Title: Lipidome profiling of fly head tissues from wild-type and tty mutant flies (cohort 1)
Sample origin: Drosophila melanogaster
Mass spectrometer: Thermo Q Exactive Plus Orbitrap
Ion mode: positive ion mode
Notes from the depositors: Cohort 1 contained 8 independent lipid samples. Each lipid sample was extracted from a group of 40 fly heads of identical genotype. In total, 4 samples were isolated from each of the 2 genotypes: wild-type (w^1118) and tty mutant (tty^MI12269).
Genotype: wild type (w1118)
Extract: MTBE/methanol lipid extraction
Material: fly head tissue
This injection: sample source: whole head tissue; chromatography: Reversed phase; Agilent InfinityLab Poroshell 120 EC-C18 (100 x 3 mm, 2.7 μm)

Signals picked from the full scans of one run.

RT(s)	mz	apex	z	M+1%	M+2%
721	605.465	1.3e6	-	-	-
721	345.336	6.7e6	1	24	2
721	362.363	3.8e6	1	24	-
721	786.527	9.2e5	1	46	14
722	367.318	7.9e5	-	-	-
724	850.544	1.0e7	1	52	14
724	833.517	4.4e6	1	48	13
724	330.222	1.7e6	-	-	-
724	855.499	1.2e6	1	50	-
725	573.488	6.1e6	-	-	-
726	608.428	1.6e6	1	37	7
727	540.426	7.9e6	1	34	6
727	574.491	2.6e6	-	-	-
729	312.290	1.2e7	1	21	2
729	339.345	3.2e7	1	11	1
729	675.676	1.8e7	1	50	12
729	877.563	1.7e7	-	-	-
729	758.497	9.2e6	1	46	11
729	860.536	5.6e6	1	29	7
729	383.399	4.1e6	-	-	-
729	881.515	2.2e6	1	46	14
729	763.531	1.3e6	-	-	-
729	879.568	1.1e6	-	-	-
729	840.538	8.6e5	-	-	-
730	601.510	1.3e6	1	18	-
730	317.245	1.1e6	-	-	-
730	388.378	7.4e5	-	-	-
730	321.315	1.5e6	1	26	-
731	384.403	1.1e6	-	-	-
732	338.342	1.3e8	-	-	-
732	876.559	3.5e7	-	-	-
732	599.503	1.4e7	1	43	-
732	859.533	1.2e7	-	-	-
732	360.323	5.7e6	1	26	3
732	878.566	5.1e6	-	-	-
732	826.544	4.5e6	1	50	10
732	809.517	2.9e6	1	48	16
732	762.528	2.9e6	-	-	-
732	523.300	2.1e6	1	42	-
732	678.497	8.9e5	-	-	-
